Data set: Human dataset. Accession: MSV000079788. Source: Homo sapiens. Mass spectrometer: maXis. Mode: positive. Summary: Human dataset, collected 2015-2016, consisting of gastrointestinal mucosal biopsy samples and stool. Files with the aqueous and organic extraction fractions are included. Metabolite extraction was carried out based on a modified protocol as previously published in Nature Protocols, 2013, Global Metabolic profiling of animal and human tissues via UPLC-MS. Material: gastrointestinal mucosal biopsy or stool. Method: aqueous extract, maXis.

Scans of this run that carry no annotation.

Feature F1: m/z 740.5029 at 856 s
moz 117.0921 I 8 / moz 186.1222 I 11 / moz 409.2589 I 9 / moz 431.2809 I 7 / moz 432.2874 I 9 / moz 438.2824 I 8 / moz 447.2831 I 10 / moz 460.8017 I 7 / moz 489.3104 I 8 / moz 491.3232 I 8 / moz 512.3083 I 6 / moz 675.5042 I 7 / moz 682.7756 I 6 / moz 686.4780 I 9 / moz 687.4649 I 12 / moz 700.2186 I 7 / moz 737.5017 I 15 / moz 740.5001 I 100

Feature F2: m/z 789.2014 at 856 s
moz 115.0751 I 11 / moz 147.9124 I 8 / moz 148.0031 I 10 / moz 157.1008 I 13 / moz 447.2962 I 8 / moz 472.2923 I 8 / moz 486.2609 I 14 / moz 487.2652 I 10 / moz 510.2607 I 11 / moz 533.3435 I 10 / moz 539.8542 I 9 / moz 611.4048 I 9 / moz 751.2130 I 9 / moz 753.4714 I 9 / moz 785.5239 I 11 / moz 786.3305 I 9 / moz 787.5199 I 11 / moz 789.1951 I 100

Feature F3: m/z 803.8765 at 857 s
moz 117.0876 I 10 / moz 313.2119 I 9 / moz 389.2307 I 10 / moz 491.3377 I 8 / moz 532.6888 I 9 / moz 584.3600 I 9 / moz 590.0842 I 9 / moz 598.3508 I 11 / moz 621.4020 I 8 / moz 708.9294 I 8 / moz 720.9682 I 8 / moz 745.4957 I 12 / moz 750.1569 I 11 / moz 771.1000 I 9 / moz 801.5256 I 13 / moz 801.7717 I 16 / moz 802.2550 I 12 / moz 803.8751 I 100

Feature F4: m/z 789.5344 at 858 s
moz 115.0783 I 11 / moz 148.0055 I 17 / moz 254.1461 I 9 / moz 273.1869 I 9 / moz 315.0532 I 9 / moz 373.2081 I 11 / moz 373.7312 I 9 / moz 502.2509 I 14 / moz 505.2757 I 9 / moz 533.3526 I 10 / moz 607.3979 I 9 / moz 709.5048 I 9 / moz 735.4913 I 12 / moz 736.1788 I 9 / moz 748.8204 I 9 / moz 787.2675 I 11 / moz 787.5289 I 11 / moz 789.5391 I 100

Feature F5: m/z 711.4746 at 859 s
moz 151.0781 I 60 / moz 351.2343 I 58 / moz 438.2745 I 65 / moz 447.2939 I 59 / moz 460.3064 I 93 / moz 461.3189 I 43 / moz 467.3033 I 41 / moz 495.2541 I 41 / moz 518.3488 I 43 / moz 546.3475 I 44 / moz 575.3675 I 63 / moz 593.3860 I 61 / moz 679.4538 I 43 / moz 707.4751 I 54 / moz 707.8192 I 76 / moz 708.1555 I 64 / moz 708.4658 I 62 / moz 711.4644 I 100

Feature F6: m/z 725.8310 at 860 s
moz 117.0916 I 9 / moz 175.1355 I 8 / moz 176.9934 I 10 / moz 186.1242 I 16 / moz 380.7428 I 7 / moz 389.2403 I 8 / moz 409.2571 I 7 / moz 438.2866 I 8 / moz 438.7897 I 8 / moz 447.2907 I 13 / moz 505.3315 I 8 / moz 554.3667 I 10 / moz 667.7863 I 7 / moz 679.4361 I 8 / moz 706.4846 I 11 / moz 722.4602 I 7 / moz 723.4968 I 8 / moz 725.8252 I 100

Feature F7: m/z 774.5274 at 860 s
moz 108.0840 I 15 / moz 157.1204 I 14 / moz 175.1361 I 17 / moz 201.1334 I 13 / moz 233.1709 I 13 / moz 244.1664 I 16 / moz 389.2497 I 14 / moz 401.2563 I 11 / moz 441.7568 I 11 / moz 603.7430 I 12 / moz 642.4375 I 15 / moz 680.4223 I 11 / moz 715.3242 I 13 / moz 721.1355 I 16 / moz 744.4921 I 15 / moz 772.5202 I 15 / moz 773.0222 I 15 / moz 774.5258 I 100

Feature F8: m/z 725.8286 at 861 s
moz 115.0742 I 5 / moz 166.1247 I 5 / moz 175.1326 I 5 / moz 233.1744 I 8 / moz 351.7269 I 5 / moz 389.2596 I 5 / moz 390.2413 I 4 / moz 438.2898 I 5 / moz 438.7771 I 5 / moz 464.5606 I 4 / moz 467.3112 I 5 / moz 505.3310 I 5 / moz 525.3511 I 5 / moz 607.3874 I 4 / moz 720.6836 I 5 / moz 722.4689 I 5 / moz 724.0631 I 6 / moz 725.8279 I 100

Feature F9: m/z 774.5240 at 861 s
moz 323.1806 I 5 / moz 454.5475 I 5 / moz 487.8195 I 6 / moz 496.3357 I 6 / moz 554.9079 I 9 / moz 563.1141 I 6 / moz 563.3751 I 7 / moz 677.4509 I 6 / moz 704.5334 I 6 / moz 720.7958 I 8 / moz 721.1639 I 8 / moz 729.4920 I 6 / moz 737.4858 I 10 / moz 755.1898 I 6 / moz 771.4763 I 5 / moz 772.1707 I 6 / moz 772.2089 I 7 / moz 774.5273 I 100

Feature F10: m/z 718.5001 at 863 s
moz 117.0915 I 45 / moz 313.1973 I 84 / moz 351.2254 I 52 / moz 380.2399 I 72 / moz 409.2689 I 46 / moz 438.2933 I 100 / moz 438.7896 I 62 / moz 447.2876 I 50 / moz 467.3052 I 60 / moz 468.2527 I 44 / moz 468.2993 I 57 / moz 496.8342 I 56 / moz 525.3508 I 73 / moz 554.8754 I 52 / moz 563.3911 I 48 / moz 583.4008 I 45 / moz 612.9153 I 47 / moz 716.1559 I 53

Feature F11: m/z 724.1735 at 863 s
moz 117.0902 I 54 / moz 186.1250 I 72 / moz 331.2034 I 59 / moz 380.2479 I 50 / moz 408.2579 I 50 / moz 409.2581 I 71 / moz 429.2931 I 57 / moz 438.2783 I 71 / moz 447.2937 I 51 / moz 467.3029 I 100 / moz 467.8112 I 65 / moz 525.8591 I 56 / moz 533.3497 I 52 / moz 554.3864 I 52 / moz 720.8203 I 52 / moz 721.1495 I 52 / moz 721.4815 I 51 / moz 721.8180 I 68

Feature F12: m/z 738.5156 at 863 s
moz 175.1326 I 51 / moz 302.2017 I 45 / moz 313.1910 I 52 / moz 373.2328 I 46 / moz 389.2570 I 41 / moz 409.2625 I 62 / moz 460.3044 I 54 / moz 467.3143 I 54 / moz 489.3051 I 67 / moz 496.8191 I 43 / moz 523.3452 I 39 / moz 525.3511 I 52 / moz 547.3671 I 42 / moz 583.3886 I 43 / moz 687.1670 I 40 / moz 735.8400 I 100 / moz 736.1388 I 54 / moz 736.4872 I 67

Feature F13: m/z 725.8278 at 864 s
moz 157.1220 I 5 / moz 215.1470 I 2 / moz 380.2405 I 4 / moz 389.2403 I 2 / moz 390.2434 I 2 / moz 410.2682 I 2 / moz 438.2853 I 5 / moz 447.2918 I 2 / moz 467.2943 I 2 / moz 467.8073 I 2 / moz 474.0153 I 2 / moz 496.8249 I 3 / moz 505.3398 I 2 / moz 506.3376 I 2 / moz 525.3503 I 2 / moz 621.4124 I 2 / moz 679.4346 I 3 / moz 725.8275 I 100

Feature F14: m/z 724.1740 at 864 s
moz 157.1025 I 39 / moz 175.1324 I 37 / moz 215.1393 I 39 / moz 371.2344 I 69 / moz 380.7617 I 43 / moz 389.2475 I 59 / moz 409.2559 I 49 / moz 429.2803 I 45 / moz 438.2817 I 79 / moz 467.3032 I 74 / moz 496.3192 I 75 / moz 505.3339 I 52 / moz 506.3341 I 37 / moz 525.3434 I 41 / moz 621.4195 I 39 / moz 680.4447 I 40 / moz 721.1494 I 85 / moz 721.4927 I 100

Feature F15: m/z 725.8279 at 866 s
moz 117.0925 I 2 / moz 175.1340 I 3 / moz 186.1202 I 3 / moz 351.2187 I 2 / moz 380.2433 I 2 / moz 389.2467 I 3 / moz 409.2661 I 3 / moz 438.7817 I 2 / moz 467.3124 I 3 / moz 496.3314 I 2 / moz 505.3364 I 2 / moz 554.3644 I 2 / moz 621.4109 I 2 / moz 641.9333 I 2 / moz 667.4503 I 3 / moz 679.4581 I 3 / moz 722.2281 I 2 / moz 725.8271 I 100

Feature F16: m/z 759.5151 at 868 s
moz 117.0957 I 10 / moz 132.1057 I 10 / moz 322.2507 I 9 / moz 360.2089 I 9 / moz 375.2409 I 12 / moz 380.2384 I 15 / moz 409.2622 I 11 / moz 410.2599 I 12 / moz 518.3365 I 13 / moz 701.4788 I 10 / moz 706.1429 I 21 / moz 706.8165 I 13 / moz 717.5360 I 11 / moz 718.4945 I 10 / moz 724.6853 I 9 / moz 729.4667 I 10 / moz 756.9167 I 12 / moz 759.5150 I 100

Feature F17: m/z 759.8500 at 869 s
moz 329.1938 I 6 / moz 409.2639 I 6 / moz 431.2798 I 7 / moz 438.2801 I 5 / moz 447.2889 I 10 / moz 496.8412 I 5 / moz 583.3905 I 5 / moz 605.4058 I 6 / moz 706.1454 I 8 / moz 706.4839 I 9 / moz 717.9842 I 9 / moz 718.9892 I 8 / moz 721.7366 I 5 / moz 724.8165 I 5 / moz 756.5272 I 5 / moz 757.0141 I 6 / moz 757.7515 I 8 / moz 759.8503 I 100

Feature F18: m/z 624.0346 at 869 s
moz 477.9890 I 4 / moz 540.0046 I 11 / moz 558.0168 I 4 / moz 622.0280 I 100

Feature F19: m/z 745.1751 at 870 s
moz 159.0024 I 11 / moz 247.8404 I 13 / moz 317.1693 I 11 / moz 369.2243 I 11 / moz 380.2514 I 15 / moz 504.3145 I 13 / moz 505.3249 I 11 / moz 583.3934 I 11 / moz 634.3969 I 12 / moz 725.4930 I 33 / moz 725.8358 I 18 / moz 726.1466 I 15 / moz 741.5260 I 15 / moz 742.0829 I 14 / moz 742.5167 I 18 / moz 743.2206 I 13 / moz 743.4939 I 27 / moz 745.1746 I 100

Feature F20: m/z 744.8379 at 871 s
moz 175.0632 I 9 / moz 175.1336 I 26 / moz 331.2159 I 10 / moz 380.2320 I 11 / moz 409.2630 I 9 / moz 467.3081 I 10 / moz 573.4709 I 11 / moz 679.4683 I 10 / moz 725.4827 I 14 / moz 725.8430 I 10 / moz 741.1452 I 10 / moz 741.5004 I 14 / moz 742.0961 I 9 / moz 742.4859 I 10 / moz 743.0308 I 10 / moz 743.1297 I 13 / moz 743.2456 I 12 / moz 744.8386 I 100

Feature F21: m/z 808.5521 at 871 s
moz 175.1106 I 9 / moz 293.1949 I 9 / moz 341.2102 I 10 / moz 475.2961 I 10 / moz 527.2131 I 9 / moz 562.8733 I 9 / moz 615.3828 I 9 / moz 635.4247 I 12 / moz 681.2011 I 9 / moz 741.7467 I 9 / moz 743.7590 I 9 / moz 757.9760 I 10 / moz 762.7285 I 9 / moz 765.2314 I 10 / moz 767.8046 I 11 / moz 769.0181 I 10 / moz 806.9340 I 9 / moz 808.5472 I 100

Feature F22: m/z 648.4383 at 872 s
moz 107.9661 I 14 / moz 115.9693 I 13 / moz 146.0930 I 13 / moz 198.1247 I 14 / moz 247.2298 I 13 / moz 262.2517 I 22 / moz 284.1735 I 16 / moz 327.2193 I 13 / moz 364.3759 I 13 / moz 411.2765 I 14 / moz 430.7704 I 13 / moz 431.2703 I 13 / moz 446.2859 I 14 / moz 465.0368 I 13 / moz 548.3405 I 14 / moz 621.4121 I 13 / moz 640.9501 I 29 / moz 648.4331 I 100

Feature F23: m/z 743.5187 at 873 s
moz 380.2342 I 60 / moz 389.2505 I 52 / moz 409.2757 I 72 / moz 429.2786 I 79 / moz 438.2823 I 78 / moz 447.2785 I 55 / moz 467.2989 I 57 / moz 496.3146 I 51 / moz 505.3180 I 52 / moz 516.3481 I 47 / moz 525.3490 I 47 / moz 737.4905 I 46 / moz 738.4830 I 59 / moz 740.1611 I 93 / moz 740.1796 I 100 / moz 740.5048 I 72 / moz 740.8356 I 97 / moz 741.1606 I 50

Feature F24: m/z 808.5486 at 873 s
moz 240.8039 I 16 / moz 417.9223 I 14 / moz 467.3142 I 19 / moz 469.9595 I 14 / moz 475.3109 I 16 / moz 475.8107 I 21 / moz 496.8186 I 14 / moz 538.6760 I 15 / moz 608.7114 I 15 / moz 622.4183 I 18 / moz 624.7442 I 14 / moz 665.1118 I 15 / moz 760.1609 I 16 / moz 779.7568 I 14 / moz 804.5140 I 16 / moz 805.8185 I 14 / moz 806.0428 I 17 / moz 808.5474 I 100

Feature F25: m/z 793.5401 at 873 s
moz 126.0264 I 14 / moz 186.1236 I 14 / moz 366.2169 I 22 / moz 557.3484 I 15 / moz 605.8864 I 16 / moz 693.4284 I 15 / moz 699.4552 I 19 / moz 736.5956 I 21 / moz 740.1633 I 23 / moz 740.8154 I 15 / moz 750.7278 I 15 / moz 754.7438 I 17 / moz 770.5422 I 15 / moz 790.5978 I 17 / moz 791.0295 I 23 / moz 791.4951 I 15 / moz 791.5371 I 35 / moz 793.5384 I 100

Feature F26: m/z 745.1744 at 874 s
moz 215.1508 I 6 / moz 244.1603 I 5 / moz 247.8217 I 6 / moz 273.1839 I 7 / moz 380.7402 I 4 / moz 389.2345 I 6 / moz 429.2829 I 4 / moz 438.2962 I 6 / moz 447.2945 I 6 / moz 467.2983 I 6 / moz 554.8685 I 5 / moz 583.3823 I 8 / moz 621.4090 I 4 / moz 680.4643 I 6 / moz 725.8185 I 5 / moz 740.2948 I 5 / moz 743.5071 I 5 / moz 745.1741 I 100

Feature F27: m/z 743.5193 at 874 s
moz 233.1748 I 81 / moz 273.1915 I 62 / moz 379.2342 I 60 / moz 409.2603 I 63 / moz 410.2563 I 58 / moz 447.2878 I 80 / moz 467.3053 I 58 / moz 563.3757 I 60 / moz 602.3696 I 58 / moz 686.8126 I 69 / moz 687.1333 I 57 / moz 699.9791 I 55 / moz 737.5039 I 58 / moz 740.1726 I 65 / moz 740.4988 I 100 / moz 740.8381 I 53 / moz 741.1689 I 100 / moz 741.8281 I 53

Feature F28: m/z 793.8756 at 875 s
moz 369.3545 I 11 / moz 380.2404 I 19 / moz 386.7472 I 11 / moz 453.3012 I 11 / moz 454.3102 I 12 / moz 613.9178 I 12 / moz 660.7566 I 12 / moz 690.4370 I 12 / moz 736.8878 I 11 / moz 741.1598 I 15 / moz 748.0262 I 11 / moz 759.9229 I 11 / moz 765.1108 I 13 / moz 766.3278 I 11 / moz 790.5071 I 17 / moz 791.3428 I 15 / moz 791.5350 I 13 / moz 793.8751 I 100

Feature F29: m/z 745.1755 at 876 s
moz 175.1288 I 3 / moz 380.2493 I 3 / moz 409.2664 I 3 / moz 409.7628 I 4 / moz 438.2876 I 3 / moz 438.7879 I 3 / moz 447.2833 I 2 / moz 487.3290 I 2 / moz 496.3279 I 2 / moz 512.6693 I 2 / moz 555.3818 I 2 / moz 621.4363 I 3 / moz 679.4648 I 2 / moz 686.8095 I 2 / moz 687.4681 I 2 / moz 702.5381 I 2 / moz 743.0063 I 3 / moz 745.1735 I 100

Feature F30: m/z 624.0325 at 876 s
moz 475.9902 I 4 / moz 477.9868 I 4 / moz 540.0048 I 11 / moz 558.0159 I 5 / moz 622.0297 I 100

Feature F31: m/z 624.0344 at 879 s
moz 477.9870 I 7 / moz 540.0037 I 12 / moz 622.0289 I 100

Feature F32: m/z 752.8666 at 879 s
moz 322.2047 I 55 / moz 460.3044 I 54 / moz 497.3297 I 54 / moz 526.3365 I 55 / moz 597.6509 I 53 / moz 674.9311 I 51 / moz 696.6851 I 54 / moz 710.9627 I 51 / moz 711.2289 I 63 / moz 711.4709 I 56 / moz 729.0161 I 51 / moz 735.7377 I 54 / moz 750.1649 I 60 / moz 750.1952 I 100 / moz 750.4855 I 89 / moz 750.8363 I 74 / moz 751.0096 I 86 / moz 751.1552 I 69

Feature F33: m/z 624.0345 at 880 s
moz 477.9888 I 6 / moz 540.0056 I 13 / moz 622.0285 I 100

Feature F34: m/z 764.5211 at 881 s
moz 137.1186 I 13 / moz 217.1181 I 13 / moz 351.7160 I 16 / moz 417.2273 I 14 / moz 431.7668 I 13 / moz 443.2685 I 12 / moz 496.3282 I 19 / moz 574.3631 I 16 / moz 737.4966 I 18 / moz 744.8319 I 19 / moz 745.1810 I 22 / moz 745.5158 I 18 / moz 745.8389 I 13 / moz 753.4905 I 13 / moz 762.2512 I 15 / moz 762.5195 I 21 / moz 762.7062 I 14 / moz 764.5165 I 100

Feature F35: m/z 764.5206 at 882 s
moz 175.1364 I 14 / moz 403.2443 I 10 / moz 438.2838 I 12 / moz 445.9374 I 10 / moz 466.2998 I 14 / moz 467.3103 I 13 / moz 468.3249 I 15 / moz 471.7132 I 13 / moz 679.4420 I 9 / moz 706.4922 I 11 / moz 708.1569 I 10 / moz 740.1547 I 13 / moz 744.8369 I 11 / moz 745.1849 I 15 / moz 745.5080 I 20 / moz 745.8533 I 12 / moz 762.6825 I 9 / moz 764.5179 I 100

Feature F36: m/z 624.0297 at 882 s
moz 455.9856 I 4 / moz 477.9893 I 7 / moz 540.0048 I 11 / moz 558.0179 I 5 / moz 622.0287 I 100

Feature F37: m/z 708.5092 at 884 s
moz 439.2036 I 11 / moz 440.2063 I 8 / moz 495.2655 I 65 / moz 496.2684 I 28 / moz 497.2705 I 6 / moz 551.3269 I 69 / moz 552.3304 I 25 / moz 553.3137 I 5 / moz 553.3507 I 5 / moz 607.3895 I 100 / moz 608.3887 I 33 / moz 609.4006 I 11 / moz 663.4566 I 79 / moz 664.4522 I 34 / moz 665.4686 I 14 / moz 706.1381 I 8 / moz 706.4786 I 28 / moz 706.8066 I 11

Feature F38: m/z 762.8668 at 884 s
moz 233.1723 I 41 / moz 267.1748 I 71 / moz 380.2423 I 59 / moz 409.2799 I 51 / moz 467.8210 I 43 / moz 496.3258 I 59 / moz 504.9885 I 43 / moz 554.3719 I 43 / moz 603.3962 I 59 / moz 611.3862 I 49 / moz 706.4868 I 53 / moz 721.7587 I 48 / moz 759.3364 I 44 / moz 759.5314 I 60 / moz 759.8453 I 80 / moz 759.9398 I 48 / moz 760.1924 I 100 / moz 761.1902 I 57

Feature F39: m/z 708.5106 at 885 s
moz 439.2034 I 22 / moz 440.2012 I 8 / moz 472.2755 I 8 / moz 495.2627 I 100 / moz 496.2726 I 36 / moz 497.2900 I 9 / moz 551.3279 I 93 / moz 552.3311 I 53 / moz 553.3379 I 20 / moz 607.3917 I 100 / moz 608.3918 I 26 / moz 663.4498 I 76 / moz 664.4586 I 34 / moz 665.4557 I 14 / moz 672.7667 I 9 / moz 706.1470 I 15 / moz 706.4820 I 35 / moz 706.8062 I 8

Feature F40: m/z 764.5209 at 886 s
moz 244.1636 I 4 / moz 380.2458 I 9 / moz 438.2889 I 4 / moz 445.2780 I 4 / moz 467.3086 I 10 / moz 496.3295 I 4 / moz 496.8335 I 4 / moz 505.3316 I 5 / moz 563.3658 I 5 / moz 706.4843 I 4 / moz 744.8416 I 5 / moz 745.1620 I 5 / moz 745.8434 I 4 / moz 761.5240 I 5 / moz 762.0262 I 5 / moz 762.2807 I 5 / moz 762.5962 I 4 / moz 764.5233 I 100

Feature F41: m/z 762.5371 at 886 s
moz 186.1266 I 69 / moz 380.2531 I 63 / moz 409.2649 I 70 / moz 467.2922 I 67 / moz 467.8127 I 87 / moz 518.4221 I 62 / moz 554.3825 I 62 / moz 679.4606 I 56 / moz 680.4661 I 58 / moz 706.4926 I 59 / moz 706.8318 I 69 / moz 729.9194 I 48 / moz 737.4929 I 80 / moz 759.5090 I 70 / moz 759.6919 I 47 / moz 759.8563 I 100 / moz 760.1824 I 97 / moz 760.5134 I 93

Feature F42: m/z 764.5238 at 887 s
moz 175.1330 I 3 / moz 228.8152 I 3 / moz 233.1739 I 3 / moz 351.2235 I 3 / moz 389.2424 I 5 / moz 409.7718 I 4 / moz 438.3014 I 5 / moz 467.3087 I 4 / moz 496.3167 I 4 / moz 525.8643 I 4 / moz 554.3627 I 4 / moz 563.3815 I 3 / moz 724.9785 I 4 / moz 744.8470 I 5 / moz 745.1745 I 7 / moz 761.7561 I 6 / moz 761.9068 I 4 / moz 764.5231 I 100

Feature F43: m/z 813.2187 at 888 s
moz 165.0953 I 18 / moz 175.1431 I 20 / moz 419.5110 I 21 / moz 653.3853 I 19 / moz 755.5297 I 19 / moz 759.8751 I 37 / moz 763.1196 I 19 / moz 764.4067 I 19 / moz 764.5332 I 27 / moz 773.0256 I 27 / moz 773.5071 I 18 / moz 786.5245 I 22 / moz 797.2943 I 19 / moz 797.6990 I 19 / moz 809.2872 I 22 / moz 809.5456 I 28 / moz 810.8270 I 22 / moz 813.2205 I 100

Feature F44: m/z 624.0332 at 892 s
moz 393.9691 I 5 / moz 413.9764 I 5 / moz 477.9895 I 6 / moz 540.0060 I 12 / moz 558.0160 I 4 / moz 622.0297 I 100 / moz 624.0320 I 5

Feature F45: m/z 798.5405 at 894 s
moz 339.8701 I 14 / moz 420.7633 I 15 / moz 424.2650 I 14 / moz 469.6839 I 13 / moz 548.3504 I 14 / moz 713.4417 I 14 / moz 744.8425 I 18 / moz 745.1728 I 24 / moz 745.4942 I 15 / moz 746.1901 I 13 / moz 758.2453 I 15 / moz 758.7441 I 17 / moz 759.2540 I 13 / moz 762.8776 I 16 / moz 779.2408 I 13 / moz 785.7488 I 14 / moz 796.5483 I 29 / moz 798.5414 I 100

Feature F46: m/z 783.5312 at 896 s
moz 293.9454 I 10 / moz 313.6951 I 8 / moz 317.1873 I 8 / moz 322.2047 I 8 / moz 380.2427 I 8 / moz 390.2110 I 9 / moz 398.2444 I 9 / moz 496.3359 I 16 / moz 544.3730 I 8 / moz 578.0272 I 9 / moz 688.4463 I 8 / moz 703.4672 I 8 / moz 730.1719 I 8 / moz 754.1134 I 8 / moz 764.1801 I 16 / moz 764.2064 I 11 / moz 775.7670 I 11 / moz 783.5341 I 100

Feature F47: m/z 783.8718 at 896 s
moz 366.2364 I 8 / moz 372.2366 I 8 / moz 459.2999 I 9 / moz 464.5268 I 8 / moz 532.7069 I 8 / moz 624.7598 I 8 / moz 663.4623 I 8 / moz 670.2138 I 10 / moz 679.4461 I 8 / moz 740.2740 I 8 / moz 764.1929 I 15 / moz 764.5044 I 16 / moz 764.8276 I 7 / moz 781.7541 I 9 / moz 781.9910 I 9 / moz 782.0399 I 7 / moz 782.1976 I 7 / moz 783.8721 I 100

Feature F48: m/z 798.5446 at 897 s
moz 158.0904 I 13 / moz 433.2776 I 15 / moz 496.8239 I 11 / moz 505.3222 I 12 / moz 528.6953 I 10 / moz 688.6918 I 10 / moz 698.1306 I 10 / moz 709.1054 I 10 / moz 712.6606 I 11 / moz 758.2386 I 10 / moz 759.2377 I 10 / moz 768.3184 I 10 / moz 774.5251 I 12 / moz 785.9944 I 10 / moz 789.7100 I 12 / moz 791.0073 I 10 / moz 795.2670 I 10 / moz 798.5355 I 100

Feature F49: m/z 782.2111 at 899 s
moz 371.2399 I 76 / moz 380.2401 I 59 / moz 409.2696 I 64 / moz 438.2709 I 74 / moz 438.7861 I 69 / moz 447.2901 I 70 / moz 448.3001 I 73 / moz 493.2905 I 62 / moz 496.8265 I 84 / moz 505.3362 I 64 / moz 525.8546 I 87 / moz 739.7383 I 97 / moz 753.3325 I 67 / moz 779.1987 I 100 / moz 779.5255 I 64 / moz 779.8705 I 83 / moz 780.3083 I 67 / moz 780.5139 I 60

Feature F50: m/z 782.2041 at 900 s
moz 120.0336 I 44 / moz 244.1598 I 70 / moz 313.1924 I 55 / moz 313.7021 I 45 / moz 438.2977 I 69 / moz 439.2801 I 49 / moz 447.2892 I 56 / moz 447.7672 I 44 / moz 466.3041 I 57 / moz 496.8504 I 100 / moz 550.6736 I 48 / moz 554.3650 I 58 / moz 616.0500 I 45 / moz 684.4625 I 46 / moz 739.4911 I 45 / moz 779.2088 I 49 / moz 780.1910 I 53 / moz 780.5209 I 69

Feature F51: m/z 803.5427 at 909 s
moz 99.0827 I 16 / moz 175.1344 I 28 / moz 349.1526 I 15 / moz 409.2491 I 15 / moz 438.2942 I 18 / moz 456.2678 I 15 / moz 504.8181 I 17 / moz 525.8485 I 18 / moz 745.4852 I 16 / moz 766.0027 I 15 / moz 767.9373 I 17 / moz 770.7305 I 17 / moz 778.2574 I 16 / moz 778.8721 I 18 / moz 783.8525 I 19 / moz 801.7903 I 23 / moz 802.0251 I 16 / moz 803.5502 I 100

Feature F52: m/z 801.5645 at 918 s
moz 157.1010 I 61 / moz 186.1211 I 65 / moz 244.1666 I 61 / moz 321.2016 I 60 / moz 438.7714 I 72 / moz 447.2861 I 100 / moz 470.9614 I 65 / moz 496.3176 I 98 / moz 525.3622 I 58 / moz 546.9996 I 64 / moz 641.4597 I 69 / moz 645.7361 I 62 / moz 744.8497 I 58 / moz 760.4827 I 63 / moz 771.0512 I 59 / moz 783.3015 I 59 / moz 799.8530 I 75 / moz 801.5763 I 76

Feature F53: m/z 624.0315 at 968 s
moz 393.9691 I 5 / moz 455.9875 I 5 / moz 475.9895 I 5 / moz 477.9905 I 8 / moz 540.0077 I 14 / moz 558.0196 I 5 / moz 622.0286 I 100

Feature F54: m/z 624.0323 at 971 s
moz 393.9734 I 4 / moz 455.9857 I 4 / moz 477.9892 I 6 / moz 540.0064 I 13 / moz 558.0140 I 4 / moz 622.0289 I 100

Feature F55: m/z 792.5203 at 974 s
moz 200.9524 I 17 / moz 216.9286 I 23 / moz 226.9511 I 27 / moz 350.9440 I 14 / moz 468.2486 I 15 / moz 489.7955 I 16 / moz 493.0647 I 15 / moz 510.2657 I 28 / moz 672.4772 I 14 / moz 680.4953 I 14 / moz 698.1772 I 15 / moz 723.4489 I 14 / moz 775.5193 I 15 / moz 788.7136 I 15 / moz 790.4878 I 17 / moz 790.5217 I 18 / moz 790.8513 I 15 / moz 792.5102 I 100

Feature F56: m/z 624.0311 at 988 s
moz 477.9887 I 5 / moz 540.0038 I 12 / moz 622.0281 I 100

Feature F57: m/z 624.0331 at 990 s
moz 477.9879 I 5 / moz 540.0053 I 12 / moz 558.0142 I 4 / moz 622.0283 I 100

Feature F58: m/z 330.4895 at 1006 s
moz 127.9391 I 14 / moz 172.0086 I 13 / moz 172.8619 I 100 / moz 182.8874 I 15 / moz 190.8710 I 98 / moz 191.8693 I 13 / moz 200.8675 I 39 / moz 201.8659 I 28 / moz 202.8737 I 37 / moz 208.8819 I 77 / moz 218.8631 I 16 / moz 226.8889 I 45 / moz 236.8710 I 21 / moz 246.8609 I 43 / moz 248.8605 I 18 / moz 264.8702 I 39 / moz 268.8681 I 20 / moz 327.9809 I 15

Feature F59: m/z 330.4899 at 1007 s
moz 102.9528 I 14 / moz 128.8721 I 16 / moz 157.8961 I 22 / moz 172.8623 I 78 / moz 180.8894 I 14 / moz 190.8727 I 100 / moz 200.8666 I 25 / moz 202.8647 I 38 / moz 204.8746 I 15 / moz 206.8631 I 14 / moz 208.8812 I 56 / moz 218.8706 I 34 / moz 220.8839 I 17 / moz 222.9983 I 18 / moz 226.8909 I 26 / moz 236.8744 I 17 / moz 246.8614 I 23 / moz 264.8662 I 27

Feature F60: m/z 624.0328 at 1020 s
moz 477.9866 I 5 / moz 540.0045 I 11 / moz 622.0280 I 100

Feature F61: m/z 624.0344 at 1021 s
moz 477.9898 I 5 / moz 540.0073 I 11 / moz 558.0172 I 4 / moz 622.0317 I 100
